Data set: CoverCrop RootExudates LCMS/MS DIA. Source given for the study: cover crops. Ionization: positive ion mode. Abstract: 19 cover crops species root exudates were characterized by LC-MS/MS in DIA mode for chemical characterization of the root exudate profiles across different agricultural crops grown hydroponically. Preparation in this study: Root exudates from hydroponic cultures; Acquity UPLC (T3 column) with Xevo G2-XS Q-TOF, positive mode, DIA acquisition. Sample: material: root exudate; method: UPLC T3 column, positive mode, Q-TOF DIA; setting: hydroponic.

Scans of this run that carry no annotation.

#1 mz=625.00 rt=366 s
84.9600 8
149.0242 14
201.0472 9
207.0653 14
207.1042 18
222.1282 100
223.1317 19
236.1438 11
240.1752 19
242.1909 8
244.2062 14
252.1750 21
254.1910 15
256.2063 21
258.2219 14
265.1083 12
266.1915 9
279.0941 9
387.2345 8
389.2513 79
390.2538 15
441.2097 90
442.2137 19
447.1266 10
479.1907 13
493.1682 9
537.1949 14
563.3029 10

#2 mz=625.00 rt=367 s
84.9600 7
149.0236 13
207.0654 12
207.1043 12
222.1280 67
223.1317 12
240.1747 20
242.1914 8
244.2059 13
252.1745 16
254.1902 13
256.2063 19
258.2216 12
265.1076 9
266.1906 8
279.0934 7
387.2346 10
389.2508 55
390.2534 10
416.3156 10
441.2094 100
442.2126 20
447.1253 10
453.2094 10
479.1898 7
537.1945 12
607.3295 10
619.4399 7

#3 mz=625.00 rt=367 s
84.9600 8
149.0233 13
207.0654 12
207.1046 8
222.1279 43
240.1748 24
242.1904 9
244.2065 12
252.1749 18
254.1906 15
256.2059 19
258.2212 12
265.1082 9
266.1910 9
279.0935 8
387.2346 11
389.2506 44
390.2531 8
416.3158 15
433.2762 8
441.2092 100
442.2130 21
447.1258 9
453.2090 16
537.1940 11
563.3021 8
607.3288 19
619.4398 10

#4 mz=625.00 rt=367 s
84.9601 10
149.0237 13
201.0469 10
207.0656 14
222.1276 25
240.1753 29
242.1905 11
244.2060 12
252.1747 22
254.1902 16
256.2062 22
258.2222 15
265.1078 10
266.1914 12
279.0941 10
387.2353 13
389.2506 37
416.3154 20
421.1836 11
433.2767 10
441.2094 100
442.2130 21
453.2090 22
530.2977 10
537.1950 11
563.3048 13
607.3297 34
619.4392 11

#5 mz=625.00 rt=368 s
84.9601 10
149.0236 12
201.0467 9
207.0655 13
222.1279 14
240.1752 29
242.1911 12
244.2057 12
252.1751 26
254.1903 19
256.2065 23
258.2216 15
266.1922 11
279.0938 9
387.2351 15
389.2511 30
416.3160 18
421.1849 15
433.2769 12
441.2093 100
442.2131 21
453.2084 22
506.3559 16
530.2969 16
537.1943 10
563.3039 16
607.3300 44
608.3332 12

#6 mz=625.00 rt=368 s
84.9599 10
149.0234 12
201.0473 10
207.0663 14
240.1752 28
242.1908 13
244.2065 13
252.1748 27
254.1908 26
256.2062 22
258.2220 16
265.1082 10
266.1921 12
279.0943 10
387.2359 18
389.2506 25
416.3161 16
421.1835 18
433.2771 14
441.2101 100
442.2139 20
453.2096 16
506.3568 22
530.2983 21
537.1950 10
563.3042 19
607.3304 44
608.3333 12

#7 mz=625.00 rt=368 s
84.9599 13
112.1127 13
149.0241 16
207.0655 14
234.1276 13
240.1753 38
242.1907 19
244.2064 19
252.1752 36
254.1905 35
256.2065 31
258.2219 24
266.1913 14
270.2243 13
387.2350 24
389.2509 30
416.3160 13
421.1843 26
433.2766 20
441.2094 100
442.2134 21
453.2119 13
506.3570 23
530.2981 30
530.7996 13
563.3038 25
607.3303 45
608.3333 12

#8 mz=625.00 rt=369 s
84.9599 26
112.1120 24
149.0239 29
201.0468 24
207.0661 32
234.1279 40
240.1750 71
242.1907 34
244.2065 32
252.1749 54
254.1906 72
256.2059 52
258.2220 47
265.1073 24
266.1909 25
270.2227 22
279.0942 25
387.2342 45
389.2503 53
421.1835 58
433.2769 43
441.2097 100
442.2141 19
447.1255 24
506.3557 24
530.2980 43
563.3038 33
607.3300 72

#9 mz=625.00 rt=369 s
84.9600 30
112.1125 32
149.0233 37
201.0471 32
207.0659 38
234.1283 63
240.1752 93
242.1905 45
244.2059 40
252.1752 74
254.1906 90
256.2064 65
258.2213 63
265.1079 31
266.1904 31
270.2231 30
279.0946 35
305.1001 26
387.2350 60
389.2499 70
421.1837 100
433.2766 60
441.2089 51
447.1263 31
530.2971 32
563.3043 38
607.3292 86
608.3348 26

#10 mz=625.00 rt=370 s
84.9596 21
112.1124 20
149.0239 29
201.0472 25
207.0658 25
234.1282 40
240.1749 66
242.1904 37
244.2051 22
252.1753 52
254.1906 61
256.2060 42
258.2218 49
265.1077 23
266.1902 24
270.2226 24
279.0933 23
305.1001 22
387.2343 44
389.2505 50
421.1836 100
422.1876 19
433.2773 42
441.1520 20
447.1267 19
537.1956 17
563.3033 21
607.3292 62

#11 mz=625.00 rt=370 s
84.9598 19
112.1123 17
149.0235 25
157.0848 17
201.0467 18
207.0656 25
234.1281 27
240.1754 47
242.1902 37
244.2061 22
252.1751 41
254.1907 50
256.2057 37
258.2216 44
265.1083 22
266.1907 21
270.2216 20
279.0938 21
305.0990 20
387.2344 38
389.2496 40
421.1834 100
422.1871 21
433.2761 37
441.1520 26
461.1424 21
607.3286 52
619.4390 22

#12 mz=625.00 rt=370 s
84.9599 20
112.1121 16
149.0238 28
157.0845 17
201.0468 19
207.0658 27
240.1750 40
242.1908 41
244.2062 20
252.1751 38
254.1910 52
256.2061 35
258.2219 45
265.1079 26
266.1903 24
270.2228 19
279.0937 21
305.1002 20
387.2338 30
389.2497 39
421.1836 100
422.1877 22
433.2770 40
441.1517 31
461.1418 38
527.1536 25
607.3298 44
619.4403 20

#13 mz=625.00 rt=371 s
84.9598 23
112.1122 19
149.0233 36
201.0472 25
207.0663 34
240.1749 42
242.1908 46
244.2060 22
252.1752 41
254.1907 61
256.2065 40
258.2219 56
265.1075 35
266.1910 29
270.2222 25
279.0940 24
305.1004 19
367.1156 24
381.1302 20
387.2353 32
389.2504 45
421.1837 100
422.1871 21
433.2771 50
441.1522 28
461.1414 72
527.1528 42
607.3298 51

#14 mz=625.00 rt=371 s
84.9599 19
91.0545 21
149.0233 33
201.0464 19
207.0658 36
240.1753 31
242.1915 37
244.2057 17
252.1755 32
254.1909 53
256.2055 33
258.2221 48
265.1076 46
266.1906 27
270.2213 23
279.0938 19
281.1140 17
329.1359 19
367.1150 21
381.1312 75
387.2334 21
389.2502 38
421.1832 57
433.2773 40
461.1421 100
462.1449 20
527.1531 37
607.3298 43

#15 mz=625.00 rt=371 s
84.9595 10
91.0544 21
149.0234 18
201.0465 9
207.0656 21
240.1747 14
242.1910 14
247.0583 9
252.1753 16
254.1907 26
256.2054 15
258.2214 24
265.1073 35
266.1906 14
270.2213 11
279.0933 9
281.1147 15
329.1358 23
381.1307 100
382.1347 22
387.2332 9
389.2501 19
421.1838 22
433.2762 18
461.1414 71
462.1447 15
527.1525 16
607.3289 18

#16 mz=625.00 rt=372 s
84.9599 5
91.0544 19
149.0235 11
207.0655 13
215.0930 5
240.1747 7
242.1916 7
247.0583 6
252.1747 11
254.1910 13
256.2057 8
258.2218 13
265.1074 23
266.1910 8
270.2217 6
279.0944 5
281.1153 12
329.1364 21
381.1310 100
382.1347 21
389.2510 10
421.1828 10
433.2766 9
461.1418 51
462.1452 11
527.1519 6
552.3109 5
607.3292 8

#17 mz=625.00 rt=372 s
91.0545 20
105.0336 4
149.0234 8
207.0652 10
215.0914 4
240.1747 5
242.1908 5
247.0579 5
252.1750 8
254.1902 9
256.2059 5
258.2216 9
265.1074 19
266.1907 6
270.2213 5
281.1154 9
329.1357 23
330.1398 4
381.1304 100
382.1337 22
389.2500 7
421.1826 10
433.2762 7
461.1412 41
462.1453 9
521.2000 4
552.3100 5
607.3293 5

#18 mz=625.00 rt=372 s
91.0545 21
105.0338 4
149.0237 7
207.0655 9
215.0932 4
236.1433 3
240.1753 4
242.1911 4
247.0579 4
252.1753 6
254.1909 6
256.2061 4
258.2219 7
265.1080 17
266.1909 5
270.2216 4
281.1149 6
329.1364 24
330.1400 4
381.1313 100
381.3290 3
382.1347 21
389.2504 5
421.1839 10
433.2768 5
461.1419 35
462.1460 8
552.3098 4

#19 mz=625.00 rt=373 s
91.0544 23
105.0338 4
149.0235 6
207.0655 8
215.0918 3
236.1432 4
240.1747 4
242.1907 4
247.0583 5
252.1750 6
254.1910 6
256.2058 4
258.2214 6
265.1072 15
266.1909 4
270.2219 5
281.1153 4
329.1360 25
330.1397 4
381.1307 100
381.3283 4
382.1341 22
389.2505 5
421.1831 11
433.2769 4
461.1417 35
462.1450 7
552.3109 3

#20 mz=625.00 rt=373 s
91.0545 24
105.0339 4
149.0236 7
207.0655 8
215.0914 5
236.1442 3
240.1747 4
242.1909 4
247.0575 5
252.1752 6
254.1903 6
256.2058 4
258.2213 6
265.1072 13
266.1909 4
270.2217 6
329.1361 26
330.1393 4
381.1308 100
381.3281 3
382.1342 21
389.2498 4
421.1830 12
433.2765 4
461.1414 37
462.1452 8
554.2223 3
607.3292 4

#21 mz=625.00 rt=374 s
91.0545 23
105.0337 4
149.0238 7
207.0652 8
215.0916 5
240.1752 5
242.1906 4
247.0579 6
252.1748 6
254.1908 8
256.2061 4
258.2220 7
265.1076 14
266.1901 5
270.2220 9
329.1361 28
330.1397 5
375.1420 3
381.1307 100
381.3280 3
382.1342 21
389.2500 3
421.1833 14
433.2762 4
461.1415 46
462.1449 9
554.2222 4
607.3293 4

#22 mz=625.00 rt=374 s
91.0545 21
105.0338 4
149.0236 10
207.0658 11
215.0915 8
238.1592 6
240.1749 6
242.1902 5
247.0580 9
252.1749 8
254.1909 12
256.2061 6
258.2222 10
265.1077 17
266.1910 7
270.2220 14
279.0939 4
329.1361 34
330.1392 6
375.1417 5
381.1308 100
382.1342 20
421.1830 16
433.2768 5
461.1419 64
462.1457 13
554.2228 7
607.3298 6

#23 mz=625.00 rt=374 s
91.0545 18
149.0238 15
201.0468 6
207.0658 17
215.0913 12
238.1592 21
240.1745 10
242.1908 7
247.0583 15
252.1751 11
254.1908 18
256.2061 8
258.2216 15
265.1078 24
266.1905 10
270.2218 20
279.0934 6
329.1362 36
330.1395 6
375.1411 7
381.1305 82
382.1341 16
421.1836 22
433.2769 7
461.1416 100
462.1451 21
554.2227 13
607.3303 8

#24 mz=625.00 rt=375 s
91.0545 8
149.0234 14
180.0817 6
207.0656 18
215.0911 12
222.1273 8
238.1593 32
239.1626 7
240.1742 8
247.0580 14
252.1751 11
254.1909 14
256.2061 7
258.2217 13
265.1078 27
266.1905 9
270.2216 16
281.1147 6
305.1004 6
329.1365 17
375.1426 6
381.1309 31
382.1354 6
421.1837 21
461.1418 100
462.1454 21
554.2222 14
607.3302 9

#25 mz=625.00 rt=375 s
84.9602 5
149.0233 14
180.0814 6
207.0658 18
215.0909 10
222.1275 14
223.1331 6
238.1591 36
239.1633 8
240.1744 8
242.1904 5
247.0578 13
252.1751 11
254.1902 12
256.2059 6
258.2216 13
265.1077 30
266.1906 8
270.2215 12
305.0997 6
329.1363 7
381.1301 9
421.1830 22
461.1417 100
462.1453 21
463.1496 5
554.2220 14
607.3291 10

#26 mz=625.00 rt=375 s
149.0237 16
152.1075 6
180.0813 6
207.0656 20
215.0915 10
222.1279 23
223.1330 6
238.1593 34
239.1629 7
240.1750 9
242.1908 6
247.0582 13
252.1750 12
254.1903 12
256.2060 6
258.2216 12
265.1076 35
266.1907 8
270.2214 10
279.0936 5
305.0995 7
421.1831 25
422.1866 5
461.1415 100
462.1451 20
463.1508 6
554.2228 16
607.3292 13

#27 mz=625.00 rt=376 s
124.1126 7
149.0233 17
152.1073 17
207.0654 23
215.0916 9
222.1279 33
223.1318 7
238.1595 27
240.1746 9
242.1905 7
247.0583 12
252.1756 14
254.1908 15
256.2075 7
258.2217 14
265.1074 42
266.1109 6
266.1906 8
270.2215 10
292.1886 8
305.0995 8
421.1833 28
422.1862 6
461.1418 100
462.1456 21
554.2224 18
571.1790 7
607.3293 13

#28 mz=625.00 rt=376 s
124.1124 16
149.0235 19
152.1073 37
207.0656 26
207.1042 7
215.0912 10
222.1280 42
223.1318 9
238.1593 23
240.1747 10
242.1908 7
247.0585 11
252.1766 16
254.1905 20
256.2078 8
258.2220 17
265.1075 42
266.1907 9
270.2216 10
292.1889 19
305.0999 7
421.1834 31
461.1417 100
462.1459 22
485.1784 17
554.2227 19
571.1788 16
607.3290 12

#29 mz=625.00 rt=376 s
107.0858 9
124.1125 29
149.0236 21
152.1073 67
207.0657 28
215.0912 10
222.1283 50
238.1591 23
240.1747 13
247.0588 12
252.1773 22
254.1908 31
256.2091 10
258.2222 21
265.1079 42
266.1909 12
270.2219 13
281.1159 10
292.1887 33
305.0998 10
421.1837 35
461.1419 100
462.1455 22
485.1784 50
486.1832 13
554.2227 19
571.1785 33
607.3300 11

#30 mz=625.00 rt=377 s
100.1123 11
107.0856 11
124.1122 35
149.0233 23
152.1069 82
207.0655 28
222.1278 45
238.1593 28
240.1748 12
247.0582 11
252.1765 26
254.1908 40
256.2075 12
258.2218 24
265.1074 34
266.1909 16
268.2062 15
270.2219 17
281.1149 21
292.1883 44
421.1833 38
461.1419 92
462.1454 19
485.1786 100
486.1823 24
554.2220 14
571.1787 58
572.1824 15
